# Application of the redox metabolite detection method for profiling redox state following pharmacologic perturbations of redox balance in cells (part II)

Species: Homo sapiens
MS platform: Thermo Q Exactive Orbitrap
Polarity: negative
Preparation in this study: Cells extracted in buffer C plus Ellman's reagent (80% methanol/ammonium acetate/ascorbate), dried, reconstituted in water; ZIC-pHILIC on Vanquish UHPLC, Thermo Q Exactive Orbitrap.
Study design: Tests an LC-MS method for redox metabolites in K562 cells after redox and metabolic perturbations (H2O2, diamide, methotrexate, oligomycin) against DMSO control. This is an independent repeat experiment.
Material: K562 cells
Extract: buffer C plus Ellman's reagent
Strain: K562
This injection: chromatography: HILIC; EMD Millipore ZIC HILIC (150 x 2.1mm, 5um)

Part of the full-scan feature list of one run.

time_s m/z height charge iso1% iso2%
504 381.085 3.2e5 1 17 -
504 281.052 3.0e5 - - -
504 491.008 2.8e5 - - -
504 245.126 2.3e5 - - -
504 290.955 1.8e5 - - -
504 262.996 1.6e5 - - -
504 700.939 1.6e5 - - -
504 422.004 1.3e5 - - -
504 465.029 1.2e5 - - -
504 391.033 1.1e5 - - -
504 390.915 1.0e5 - - -
504 347.026 1.0e5 - - -
504 249.026 7.8e4 - - -
504 549.970 7.4e4 - - -
504 227.088 7.2e4 - - -
504 288.993 7.1e4 - - -
504 228.205 7.1e4 - - -
504 263.041 6.8e4 - - -
504 399.042 6.0e4 - - -
504 317.142 6.0e4 - - -
505 309.047 3.5e5 - - -
505 226.939 1.0e5 - - -
505 483.987 6.4e4 - - -
506 337.042 4.1e5 - - -
506 134.895 4.0e5 - - -
506 396.932 3.8e5 1 5 35
506 132.868 3.2e5 - - -
506 396.918 2.2e5 - - -
506 398.916 2.0e5 - - -
506 510.022 1.9e5 - - -
506 379.016 1.7e5 - - -
506 462.005 1.6e5 - - -
506 224.941 1.6e5 - - -
506 291.036 1.5e5 - - -
506 118.023 1.5e5 - - -
506 593.942 1.5e5 1 53 -
506 300.040 9.7e4 - - -
506 271.960 9.7e4 - - -
506 357.068 9.6e4 - - -
506 226.906 8.8e4 - - -
506 359.049 8.7e4 - - -
506 223.029 8.6e4 - - -
506 392.912 8.0e4 - - -
506 482.115 7.8e4 - - -
506 529.999 6.8e4 - - -
506 376.934 6.5e4 - - -
506 322.083 6.5e4 - - -
506 312.994 6.4e4 - - -
506 365.037 6.4e4 - - -
506 330.040 6.1e4 - - -
506 695.929 5.8e4 - - -
508 157.037 9.8e5 - - -
508 145.009 9.8e5 - - -
508 214.997 8.8e5 - - -
508 182.988 6.1e5 - - -
508 144.002 5.5e5 - - -
508 248.054 2.6e5 - - -
508 228.982 2.3e5 - - -
508 227.012 1.9e5 - - -
508 113.991 1.7e5 - - -
508 320.092 1.7e5 - - -
508 374.938 1.6e5 - - -
508 319.031 1.6e5 - - -
508 384.051 1.4e5 - - -
508 261.062 1.1e5 - - -
508 222.992 1.0e5 - - -
508 269.879 9.1e4 - - -
508 241.218 8.9e4 - - -
508 294.983 8.9e4 - - -
508 370.015 8.9e4 - - -
508 382.064 8.4e4 - - -
508 316.068 7.9e4 - - -
508 358.126 7.8e4 - - -
508 294.179 7.3e4 - - -
508 335.027 6.6e4 - - -
509 277.057 1.1e5 - - -
510 326.065 1.0e6 1 4 -
510 144.007 8.7e5 - - -
510 83.014 6.8e5 - - -
510 260.981 5.1e5 - - -
510 258.982 4.7e5 - - -
510 247.004 3.5e5 - - -
510 321.049 3.1e5 1 5 -
510 216.994 2.7e5 - - -
510 127.004 2.6e5 - - -
510 211.986 2.5e5 - - -
510 247.041 2.4e5 - - -
510 194.059 1.7e5 - - -
510 227.104 1.6e5 - - -
510 150.887 1.5e5 - - -
510 230.004 1.2e5 - - -
510 235.171 1.1e5 - - -
510 403.094 1.1e5 - - -
510 229.012 1.0e5 - - -
510 659.703 9.1e4 - - -
510 304.017 9.1e4 - - -
510 547.960 8.0e4 - - -
512 268.801 8.9e4 - - -
513 275.054 9.8e5 1 9 37
513 130.889 6.7e5 - - -
513 130.015 6.2e5 - - -
513 146.867 5.7e5 - - -
513 144.870 4.9e5 - - -
513 246.057 4.6e5 1 3 -
513 70.946 2.7e5 - - -
513 132.887 2.5e5 - - -
513 134.046 2.2e5 - - -
513 168.837 1.8e5 - - -
513 223.997 1.6e5 - - -
513 170.997 1.4e5 - - -
513 242.007 1.3e5 - - -
513 118.015 1.3e5 - - -
513 547.088 1.2e5 - - -
513 162.041 1.0e5 - - -
513 295.044 9.4e4 - - -
513 561.971 9.1e4 1 14 -
513 246.047 9.0e4 - - -
513 344.110 8.6e4 - - -
513 249.025 8.1e4 - - -
513 398.059 7.9e4 - - -
513 373.185 7.6e4 - - -
513 319.006 7.5e4 - - -
514 233.044 1.4e5 - - -
515 245.007 1.0e6 - - -
515 182.010 7.2e5 - - -
515 229.977 5.2e5 - - -
515 174.041 4.7e5 - - -
515 213.982 4.1e5 - - -
515 396.961 3.8e5 1 34 -
515 124.988 3.6e5 - - -
515 170.833 3.5e5 - - -
515 72.943 2.9e5 - - -
515 207.034 2.4e5 - - -
515 130.999 2.3e5 - - -
515 96.922 2.1e5 - - -
515 328.169 1.9e5 - - -
515 239.077 1.4e5 - - -
515 229.948 1.3e5 - - -
515 362.994 1.0e5 - - -
515 382.064 1.0e5 - - -
515 563.950 9.7e4 - - -
515 390.915 8.7e4 - - -
515 371.020 8.4e4 - - -
515 221.082 7.9e4 - - -
515 371.067 6.7e4 - - -
517 162.839 8.0e5 - - -
517 227.008 7.8e5 - - -
517 88.004 7.1e5 - - -
517 160.842 6.7e5 - - -
517 286.003 5.8e5 1 5 -
517 227.006 5.4e5 - - -
517 209.989 5.1e5 - - -
517 105.019 4.8e5 - - -
517 88.040 4.1e5 - - -
517 226.982 2.9e5 - - -
517 164.836 2.3e5 - - -
517 145.003 2.0e5 - - -
517 84.009 1.9e5 - - -
517 136.892 1.8e5 - - -
517 323.063 1.5e5 - - -
517 422.004 1.2e5 - - -
517 417.189 1.0e5 - - -
517 277.033 8.5e4 - - -
517 347.076 7.5e4 - - -
517 306.101 6.9e4 - - -
517 265.148 6.9e4 - - -
517 227.951 6.6e4 - - -
517 447.079 6.4e4 - - -
517 402.061 5.7e4 - - -
518 366.110 7.5e5 - - -
518 369.122 1.2e5 - - -
519 197.808 8.9e5 - - -
519 195.811 8.3e5 - - -
519 199.805 5.9e5 - - -
519 309.103 3.2e5 - - -
519 134.865 2.1e5 - - -
519 396.096 1.7e5 - - -
519 327.058 1.6e5 - - -
519 547.170 1.4e5 - - -
519 229.959 1.3e5 - - -
519 378.086 1.0e5 - - -
519 343.089 9.7e4 - - -
519 309.047 9.4e4 - - -
519 353.037 9.1e4 - - -
519 227.012 9.1e4 - - -
519 277.058 8.2e4 - - -
519 350.079 7.2e4 - - -
519 306.055 7.0e4 - - -
519 319.031 6.7e4 - - -
519 419.069 6.6e4 - - -
519 431.105 6.3e4 - - -
519 227.035 6.0e4 - - -
519 449.128 5.9e4 - - -
519 427.127 5.8e4 - - -
520 228.064 3.2e5 - - -
520 350.032 1.9e5 - - -
520 352.029 9.5e4 - - -
520 256.050 6.6e4 - - -
521 439.149 4.8e5 1 22 -
521 323.080 3.9e5 - - -
521 74.025 3.4e5 - - -
521 364.119 3.1e5 1 15 -
521 119.054 2.8e5 - - -
521 351.075 1.9e5 - - -
521 103.999 1.6e5 - - -
521 106.996 1.4e5 - - -
521 481.102 1.3e5 - - -
521 171.066 1.2e5 - - -
521 574.096 1.1e5 1 44 -
521 322.083 1.0e5 - - -
521 380.048 8.5e4 - - -
521 230.067 8.2e4 - - -
521 484.100 7.8e4 - - -
521 382.064 7.0e4 - - -
521 239.963 6.9e4 - - -
521 483.098 6.5e4 - - -
521 293.011 6.4e4 - - -
521 466.134 5.9e4 - - -
521 220.147 5.8e4 - - -
522 397.079 1.9e5 1 7 -
522 310.079 6.0e4 - - -
523 355.053 3.4e5 - - -
523 305.052 2.7e5 - - -
523 298.115 2.5e5 1 3 -
523 680.249 2.3e5 1 27 37
523 194.049 1.8e5 - - -
523 448.123 1.5e5 - - -
523 123.062 1.5e5 - - -
523 129.056 1.5e5 - - -
523 423.142 1.4e5 - - -
523 374.123 8.7e4 - - -
523 74.991 8.5e4 - - -
523 257.982 8.3e4 - - -
523 375.155 7.9e4 - - -
523 122.025 7.5e4 - - -
523 551.172 7.5e4 - - -
523 249.150 5.9e4 - - -
524 554.213 4.7e5 1 19 -
524 346.128 9.2e4 - - -
524 445.125 9.0e4 - - -
525 664.120 8.3e5 1 25 5
525 328.117 7.9e5 1 13 -
525 166.039 5.7e5 - - -
525 226.049 4.7e5 - - -
525 188.021 4.7e5 - - -
525 220.179 2.2e5 - - -
525 297.109 2.2e5 - - -
525 331.556 2.0e5 2 34 -
525 549.176 1.8e5 - - -
525 168.036 1.8e5 - - -
525 233.155 1.8e5 - - -
525 152.996 1.6e5 - - -
525 816.356 1.6e5 - - -
525 190.018 1.3e5 - - -
525 428.110 1.3e5 1 8 -
525 235.171 1.3e5 - - -
525 143.072 1.1e5 - - -
525 644.271 1.1e5 1 40 -
525 230.020 8.6e4 - - -
525 241.072 8.6e4 - - -
525 239.060 8.6e4 - - -
525 219.071 8.0e4 - - -
525 413.040 7.1e4 - - -
525 324.058 6.6e4 - - -
525 249.171 6.4e4 - - -
525 154.999 6.3e4 - - -
525 624.229 5.9e4 - - -
527 436.160 4.3e5 - - -
527 316.117 2.9e5 - - -
527 559.249 1.1e5 - - -
527 249.109 1.1e5 - - -
528 112.988 7.8e5 - - -
528 89.044 5.7e5 - - -
528 211.002 4.0e5 - - -
528 328.079 2.8e5 1 22 -
528 152.044 2.7e5 - - -
528 288.120 2.6e5 - - -
528 411.166 2.0e5 1 17 -
528 556.210 1.8e5 1 8 -
528 131.059 1.7e5 - - -
528 88.043 1.6e5 - - -
528 297.883 1.5e5 - - -
528 224.065 1.5e5 - - -
528 133.014 1.2e5 - - -
528 302.101 1.2e5 - - -
528 159.067 1.1e5 - - -
528 90.045 1.1e5 - - -
528 341.151 1.0e5 - - -
528 335.017 9.9e4 - - -
528 588.176 9.7e4 1 18 -
528 418.149 9.6e4 - - -
528 343.089 8.8e4 - - -
528 291.073 8.3e4 - - -
528 540.217 8.0e4 - - -
528 152.036 7.7e4 - - -
528 247.041 7.1e4 - - -
528 277.033 6.9e4 - - -
528 186.020 6.7e4 - - -
528 318.116 6.2e4 - - -
528 425.140 6.0e4 - - -
528 479.045 6.0e4 - - -
528 518.235 5.8e4 - - -
529 346.090 1.2e5 - - -
529 430.113 8.9e4 - - -
529 319.092 5.8e4 - - -
530 283.114 7.7e5 1 12 -
530 383.101 5.9e5 1 15 -
530 304.079 4.9e5 1 11 -
530 163.074 2.7e5 - - -
530 261.132 2.7e5 - - -
530 382.105 2.2e5 - - -
530 295.886 2.1e5 - - -
530 224.057 2.0e5 - - -
530 140.984 2.0e5 - - -
530 387.079 2.0e5 - - -
530 100.986 1.7e5 - - -
530 254.016 1.6e5 - - -
530 649.307 1.4e5 1 40 -
530 690.321 1.4e5 1 27 -
530 192.989 1.3e5 - - -
530 369.085 1.0e5 - - -
530 386.123 1.0e5 - - -
530 177.041 1.0e5 - - -
530 300.086 9.3e4 - - -
530 437.163 8.7e4 - - -
530 144.030 7.9e4 - - -
530 387.062 7.6e4 - - -
530 236.005 7.2e4 - - -
530 322.090 6.8e4 - - -
530 392.202 6.6e4 - - -
530 269.249 5.9e4 - - -
532 357.068 7.6e5 1 13 -
532 157.124 7.0e5 - - -
532 352.094 5.7e5 - - -
532 397.089 4.6e5 1 18 15
532 115.076 3.9e5 - - -
532 127.051 2.5e5 - - -
532 365.053 2.4e5 1 17 -
532 334.126 2.1e5 - - -
532 211.083 1.9e5 - - -
532 212.066 1.8e5 - - -
532 212.003 1.7e5 - - -
532 339.075 1.4e5 1 26 59
532 154.015 1.4e5 - - -
532 116.072 1.3e5 - - -
532 92.048 1.2e5 - - -
532 163.062 1.1e5 - - -
532 387.155 9.0e4 - - -
532 321.105 8.6e4 - - -
532 304.069 8.6e4 - - -
532 125.018 7.5e4 - - -
532 395.100 7.5e4 - - -
532 371.067 7.5e4 - - -
532 345.105 7.2e4 - - -
532 282.252 6.9e4 - - -
532 561.184 6.7e4 - - -
532 245.053 6.7e4 - - -
532 322.078 6.6e4 - - -
532 246.057 6.5e4 - - -
532 659.229 6.3e4 - - -
532 235.046 6.3e4 - - -
533 283.103 8.0e4 - - -
534 255.992 4.9e5 - - -
534 307.115 2.5e5 1 4 -
534 95.934 2.1e5 - - -
534 139.990 2.1e5 - - -
534 258.062 1.6e5 - - -
534 115.040 1.5e5 - - -
534 197.943 1.3e5 - - -
534 247.059 1.1e5 - - -
534 155.059 9.8e4 - - -
534 185.082 9.5e4 - - -
534 144.038 9.2e4 - - -
534 230.013 8.0e4 - - -
534 385.117 8.0e4 - - -
534 227.006 7.6e4 - - -
534 448.020 7.0e4 - - -
534 417.189 6.6e4 - - -
534 429.152 6.0e4 - - -
534 312.131 6.0e4 - - -
534 238.128 5.9e4 - - -
536 91.022 8.3e5 - - -
536 302.959 5.8e5 - - -
536 139.979 2.8e5 - - -
536 101.061 2.0e5 - - -
536 76.970 1.7e5 - - -
536 293.036 1.7e5 - - -
536 194.046 1.6e5 - - -
536 332.012 1.3e5 - - -
536 95.980 1.1e5 - - -
536 304.955 1.1e5 - - -
536 375.079 1.0e5 - - -
536 559.134 8.0e4 - - -
536 237.062 7.1e4 - - -
536 155.108 6.8e4 - - -
536 516.028 6.6e4 - - -
536 288.022 6.5e4 - - -
536 329.997 6.4e4 - - -
536 144.111 6.3e4 - - -
536 411.013 6.2e4 - - -
